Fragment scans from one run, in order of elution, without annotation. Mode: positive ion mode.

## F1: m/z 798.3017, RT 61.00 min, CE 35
#m/z	Abund
782.3908	0.178
781.3946	0.089
724.3820	0.109
671.3269	0.448
670.3672	1.000
669.5381	0.325
653.3962	0.121
652.3981	0.196
596.3569	0.101
595.2873	0.227

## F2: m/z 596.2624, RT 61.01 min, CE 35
#m/z	Abund
578.4268	0.075
564.3583	0.747
546.4450	0.042
521.2888	0.084
467.2963	0.096
449.3431	1.000
442.4035	0.051
435.2141	0.047
417.2772	0.075
325.2509	0.032

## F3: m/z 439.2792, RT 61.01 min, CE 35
#m/z	Abund
422.2881	0.196
421.3096	1.000
404.3792	0.064
403.6621	0.025
275.2095	0.497

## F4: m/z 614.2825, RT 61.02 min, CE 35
#m/z	Abund
596.3840	1.000
595.4055	0.406
582.4070	0.591
581.4442	0.242
564.3076	0.811
539.3087	0.178
485.1820	0.326
467.4653	0.715
466.8512	0.208
435.4038	0.399

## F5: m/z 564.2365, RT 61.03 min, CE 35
#m/z	Abund
546.3044	1.000
489.2636	0.117
443.2692	0.039
435.3186	0.191
417.2985	0.156

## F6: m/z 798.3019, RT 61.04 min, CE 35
#m/z	Abund
782.4457	0.168
781.4222	0.093
724.2405	0.124
671.3607	0.414
670.3591	1.000
669.4962	0.238
653.4030	0.109
652.3732	0.155
596.4062	0.083
595.3446	0.188

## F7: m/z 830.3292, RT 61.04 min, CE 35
#m/z	Abund
812.4332	0.054
798.4266	1.000
797.8201	0.212
780.4510	0.047
723.1149	0.046
701.4161	0.150
700.6188	0.069
669.3956	0.712
668.6185	0.039
651.2643	0.119

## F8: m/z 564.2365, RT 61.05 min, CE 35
#m/z	Abund
547.3027	0.566
546.2659	1.000
490.2975	0.068
489.2055	0.166
436.2758	0.081
435.2444	0.222
433.2158	0.113
418.2809	0.089
417.2592	0.146
271.0845	0.235

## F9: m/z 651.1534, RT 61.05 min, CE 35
#m/z	Abund
633.3537	0.060
565.0988	0.045
519.1922	0.624
475.1049	0.027
433.0828	0.042
403.1989	0.025
271.0728	1.000

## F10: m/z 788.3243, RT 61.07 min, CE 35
#m/z	Abund
756.3687	0.929
738.4511	0.227
713.4221	0.574
659.2745	1.000
641.4063	0.431
627.4048	0.474
623.3758	0.240
609.2763	0.433
577.3298	0.226
431.2861	0.272

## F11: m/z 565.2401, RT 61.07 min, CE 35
#m/z	Abund
547.2902	0.521
546.2799	1.000
490.2676	0.066
489.2748	0.165
436.2838	0.087
435.2649	0.246
433.2087	0.104
418.2701	0.074
417.3076	0.151
271.1160	0.219

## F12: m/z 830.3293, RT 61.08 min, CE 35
#m/z	Abund
798.5313	1.000
797.9221	0.401
780.4881	0.051
723.3813	0.060
701.3337	0.202
700.3496	0.105
669.3228	0.812
668.0914	0.053
651.3935	0.057
594.2649	0.076

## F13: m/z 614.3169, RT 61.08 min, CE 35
#m/z	Abund
596.3611	1.000
595.5659	0.518
582.3243	0.911
564.3493	0.793
539.2744	0.271
521.3613	0.149
485.0970	0.323
467.3588	0.637
454.2178	0.233
435.2829	0.224

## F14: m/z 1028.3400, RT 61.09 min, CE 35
#m/z	Abund
1010.5105	1.000
1009.6968	0.151
966.5149	0.094
899.4393	0.252
881.3333	0.369
736.3200	0.416
661.3502	0.115
607.2255	0.341
538.2502	0.140
532.1899	0.124

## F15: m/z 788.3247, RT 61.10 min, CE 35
#m/z	Abund
770.3646	0.177
756.4435	1.000
713.4547	0.495
659.3986	0.845
641.3120	0.391
627.3845	0.568
623.3611	0.299
609.3161	0.427
577.2675	0.246
431.3140	0.313

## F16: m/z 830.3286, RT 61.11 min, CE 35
#m/z	Abund
812.6061	0.057
798.4932	1.000
797.7589	0.251
780.3130	0.062
723.3305	0.096
701.3024	0.228
700.3589	0.086
669.3339	0.809
651.4489	0.143
594.4461	0.041

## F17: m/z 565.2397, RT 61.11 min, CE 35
#m/z	Abund
547.2444	0.736
546.3163	1.000
490.3384	0.086
489.2126	0.150
436.2238	0.102
435.2997	0.259
433.1198	0.154
418.2930	0.104
417.2969	0.176
271.0920	0.343

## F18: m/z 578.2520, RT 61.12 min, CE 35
#m/z	Abund
560.3184	1.000
559.4982	0.189
542.3272	0.028
449.2914	0.042
431.3285	0.448
404.3229	0.103
403.2817	0.392
402.2716	0.399

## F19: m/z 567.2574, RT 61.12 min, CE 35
#m/z	Abund
549.3227	0.591
548.2697	1.000
491.2457	0.114
437.3005	0.152
420.3328	0.112
419.1956	0.218
402.3138	0.079
401.2637	0.104
316.2831	0.068
178.9406	0.060

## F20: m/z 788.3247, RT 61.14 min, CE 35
#m/z	Abund
756.3715	1.000
713.4775	0.629
659.3089	0.970
641.3112	0.319
627.3710	0.629
623.3707	0.319
609.3157	0.433
591.3674	0.219
577.2996	0.211
431.3329	0.252

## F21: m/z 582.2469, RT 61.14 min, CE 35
#m/z	Abund
564.2936	1.000
563.3972	0.180
508.3668	0.093
507.2451	0.131
453.3844	0.324
452.7750	0.105
435.2886	0.671
291.1806	0.092
275.1859	0.146
274.0276	0.231

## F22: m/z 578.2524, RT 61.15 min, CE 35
#m/z	Abund
561.3507	0.021
560.3740	1.000
559.4318	0.212
542.4278	0.023
541.2469	0.031
431.3804	0.440
404.3929	0.078
403.3454	0.448
402.3280	0.420
401.4385	0.036

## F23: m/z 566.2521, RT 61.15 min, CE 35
#m/z	Abund
549.3541	0.564
548.2993	1.000
491.3226	0.115
437.2997	0.206
420.2147	0.107
419.2222	0.232
402.3284	0.088
401.2505	0.144
388.2509	0.074
273.1437	0.075

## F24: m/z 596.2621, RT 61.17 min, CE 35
#m/z	Abund
579.2840	0.358
578.3254	1.000
565.3972	0.184
564.2472	0.368
473.2255	0.174
467.3093	0.147
450.2792	0.144
449.3272	0.497
431.3133	0.195
404.2626	0.183

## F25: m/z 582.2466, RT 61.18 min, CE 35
#m/z	Abund
564.3095	1.000
563.6146	0.139
508.3483	0.144
507.3214	0.153
453.2360	0.263
435.2609	0.571
379.2749	0.164
309.2943	0.144
291.1464	0.120
274.0598	0.262

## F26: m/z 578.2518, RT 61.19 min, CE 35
#m/z	Abund
560.2816	1.000
559.4054	0.195
542.3596	0.024
541.1968	0.030
485.2927	0.025
431.3124	0.467
404.3001	0.125
403.2829	0.428
402.3234	0.355
401.3183	0.024

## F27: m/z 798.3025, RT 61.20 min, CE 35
#m/z	Abund
782.4300	0.817
781.5095	0.182
671.3555	0.907
670.3491	1.000
669.2852	0.185
653.3580	0.486
652.2917	0.267
596.3610	0.173
595.2839	0.267
594.3671	0.162

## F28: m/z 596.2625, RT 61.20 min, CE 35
#m/z	Abund
579.4162	0.290
578.3371	1.000
564.3135	0.219
473.3170	0.152
467.1765	0.111
450.3243	0.126
449.2417	0.426
431.2869	0.228
404.4330	0.131
316.3626	0.102

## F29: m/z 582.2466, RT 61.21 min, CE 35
#m/z	Abund
565.3812	0.279
564.2818	1.000
508.3423	0.147
453.2695	0.249
436.3441	0.134
435.3027	0.438
379.2609	0.155
309.2388	0.169
291.1542	0.145
274.1018	0.302

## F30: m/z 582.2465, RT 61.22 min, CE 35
#m/z	Abund
564.3174	1.000
508.4083	0.134
453.3332	0.192
435.2864	0.440
379.3122	0.168
340.3830	0.069
309.2820	0.163
306.0906	0.070
291.1986	0.135
274.1843	0.301

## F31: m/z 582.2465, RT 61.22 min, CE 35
#m/z	Abund
565.2963	0.326
564.3036	1.000
508.3058	0.148
453.3170	0.277
436.2877	0.118
435.2598	0.444
379.2274	0.188
309.2033	0.198
291.2257	0.132
274.0892	0.357

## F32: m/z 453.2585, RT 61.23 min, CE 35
#m/z	Abund
436.2842	0.108
435.3095	1.000
404.1395	0.266
275.1414	0.023

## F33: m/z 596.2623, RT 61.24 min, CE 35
#m/z	Abund
579.3559	0.309
578.3193	1.000
564.2476	0.235
473.3710	0.177
467.1537	0.121
450.3718	0.110
449.3087	0.435
431.2476	0.268
404.3175	0.149
316.2130	0.107

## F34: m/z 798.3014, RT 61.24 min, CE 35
#m/z	Abund
782.4008	0.974
781.4199	0.119
671.3157	0.908
670.3290	1.000
669.3129	0.148
653.3666	0.491
652.4919	0.169
596.2327	0.181
595.4590	0.124
594.6293	0.225

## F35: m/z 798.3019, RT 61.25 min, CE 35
#m/z	Abund
780.4831	0.142
779.4861	0.050
723.4323	0.105
669.3242	1.000
668.4849	0.268
651.3871	0.265
594.3840	0.216
593.4158	0.080
576.3305	0.053
491.3771	0.067

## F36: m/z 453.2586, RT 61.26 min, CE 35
#m/z	Abund
436.1723	0.093
435.3169	1.000
404.4240	0.182
403.8044	0.087
275.3400	0.021
159.0238	0.020

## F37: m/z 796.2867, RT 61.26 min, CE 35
#m/z	Abund
778.4522	0.186
721.3054	0.112
667.3203	1.000
649.2810	0.369
592.3513	0.325
574.2355	0.073
523.3829	0.060
504.2296	0.095
499.1924	0.060
291.1400	0.048

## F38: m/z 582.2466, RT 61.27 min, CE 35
#m/z	Abund
565.3570	0.338
564.3140	1.000
508.3218	0.177
453.2804	0.279
436.4219	0.098
435.3004	0.349
379.2581	0.170
309.1939	0.192
291.1828	0.137
274.1133	0.358

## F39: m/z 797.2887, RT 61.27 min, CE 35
#m/z	Abund
779.3558	0.133
778.3975	0.157
721.3331	0.094
668.3696	0.378
667.3362	1.000
650.3490	0.162
649.3997	0.322
593.2996	0.130
592.2371	0.298
504.2130	0.130

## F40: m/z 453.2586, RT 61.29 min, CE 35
#m/z	Abund
436.1750	0.092
435.3167	1.000
404.1858	0.262
275.2402	0.025

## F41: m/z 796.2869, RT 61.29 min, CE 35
#m/z	Abund
778.2885	0.223
721.2964	0.098
667.3116	1.000
649.3643	0.374
592.2471	0.303
574.2676	0.081
564.4802	0.049
546.3228	0.038
523.4192	0.054
504.2047	0.169

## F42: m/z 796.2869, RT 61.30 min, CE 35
#m/z	Abund
780.3804	0.200
723.3746	0.087
669.4366	1.000
668.5217	0.331
651.3828	0.296
650.3967	0.097
594.3716	0.284
593.2855	0.082
576.2514	0.057
491.2924	0.061

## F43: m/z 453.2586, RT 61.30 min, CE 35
#m/z	Abund
437.1658	0.029
436.2691	0.395
435.3042	1.000
405.3434	0.073
404.2193	0.275
275.1958	0.027

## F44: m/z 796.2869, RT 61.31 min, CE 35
#m/z	Abund
779.3852	0.121
778.3915	0.159
722.3143	0.092
668.2838	0.483
667.3353	1.000
650.3255	0.195
649.3980	0.421
593.3598	0.151
592.2777	0.318
504.3008	0.134

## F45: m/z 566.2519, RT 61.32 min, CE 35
#m/z	Abund
548.1888	1.000
491.3149	0.105
473.1919	0.096
437.2617	0.269
436.4768	0.102
419.2375	0.429
404.3577	0.081
401.2581	0.164
316.2068	0.090
271.1719	0.057

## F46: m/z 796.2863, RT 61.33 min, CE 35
#m/z	Abund
778.4996	0.212
721.4612	0.067
667.3886	1.000
649.3369	0.421
592.3088	0.383
574.3274	0.154
564.4178	0.096
504.2523	0.216
499.2411	0.054
375.0792	0.055

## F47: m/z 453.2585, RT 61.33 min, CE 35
#m/z	Abund
437.2370	0.027
436.2618	0.474
435.3128	1.000
405.3056	0.093
404.2203	0.293
275.1977	0.024

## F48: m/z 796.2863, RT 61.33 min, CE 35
#m/z	Abund
780.4696	0.222
723.4495	0.079
669.3440	1.000
668.3210	0.232
667.5047	0.083
651.3813	0.285
650.4747	0.121
594.3499	0.267
593.2491	0.074
491.4193	0.082

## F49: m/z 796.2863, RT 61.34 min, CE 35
#m/z	Abund
779.4986	0.104
778.2940	0.176
668.3560	0.448
667.3345	1.000
650.3682	0.251
649.3452	0.437
593.3494	0.149
592.2795	0.347
505.2481	0.109
504.1558	0.212

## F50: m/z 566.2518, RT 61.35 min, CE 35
#m/z	Abund
548.2346	1.000
491.4387	0.120
473.3064	0.108
437.2712	0.341
436.3446	0.067
419.2596	0.487
404.2612	0.087
401.2797	0.150
316.3183	0.087
271.1148	0.052

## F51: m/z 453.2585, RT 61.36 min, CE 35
#m/z	Abund
437.1949	0.048
436.2897	0.597
435.3530	1.000
405.2660	0.123
404.2265	0.283
275.1340	0.029
159.1034	0.022

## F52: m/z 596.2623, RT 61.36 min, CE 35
#m/z	Abund
578.3635	1.000
577.7214	0.158
564.3515	0.316
473.4139	0.154
467.1890	0.130
449.2915	0.729
431.3990	0.251
404.4077	0.148
332.3088	0.078
316.1596	0.112

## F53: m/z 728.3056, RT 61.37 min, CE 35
#m/z	Abund
710.3487	1.000
709.7372	0.253
692.2790	0.253
674.4082	0.149
644.2136	0.321
598.2495	0.304
580.3820	0.280
437.1882	0.134
419.3187	0.179
274.0785	0.389

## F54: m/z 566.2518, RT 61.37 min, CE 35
#m/z	Abund
549.3339	0.334
548.3118	1.000
491.3116	0.213
473.2877	0.100
438.3687	0.185
437.2327	0.799
420.2778	0.182
419.2877	0.667
401.2962	0.184
316.2175	0.108

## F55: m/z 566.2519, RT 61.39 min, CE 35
#m/z	Abund
548.4610	1.000
547.8602	0.302
491.3326	0.235
473.3885	0.136
437.3457	0.634
436.4419	0.080
419.2333	0.682
401.3040	0.226
316.1684	0.085
271.1105	0.121

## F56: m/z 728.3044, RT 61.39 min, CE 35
#m/z	Abund
710.4551	1.000
709.8538	0.463
692.2647	0.272
674.3528	0.164
644.2860	0.316
598.3222	0.260
580.3898	0.260
419.3540	0.191
274.1049	0.322
238.1138	0.127

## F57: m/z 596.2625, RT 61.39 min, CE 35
#m/z	Abund
578.2763	1.000
566.4129	0.123
564.2903	0.386
521.3229	0.079
473.4719	0.113
467.2277	0.184
449.3088	0.679
431.2957	0.258
404.2947	0.110
316.2435	0.087

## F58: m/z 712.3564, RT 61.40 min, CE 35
#m/z	Abund
695.4307	0.336
694.4908	0.613
693.3564	0.588
680.2884	0.337
583.3331	0.544
564.4761	1.000
550.6900	0.225
449.3036	0.519
272.2595	0.242
271.0723	0.278

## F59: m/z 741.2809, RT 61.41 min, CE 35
#m/z	Abund
723.3924	0.098
722.5789	0.022
612.2514	1.000
595.3453	0.027
594.3418	0.314
593.5048	0.049
491.2419	0.022
352.2155	0.028

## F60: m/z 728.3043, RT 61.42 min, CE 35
#m/z	Abund
710.2763	1.000
692.4070	0.146
674.3149	0.126
644.3041	0.277
598.3550	0.131
580.3966	0.156
419.3418	0.122
401.4234	0.063
274.1808	0.261
238.0562	0.083

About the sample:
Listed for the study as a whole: Petroselinum crispum, blank sample
MS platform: LTQ-FT (Thermo Fisher Scientific)
Sample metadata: treatment: cultivation shelf grown; tissue: root; cultivar: Paramount; organism: Petroselinum crispum
Project: LC-MS analysis of parsley
Repository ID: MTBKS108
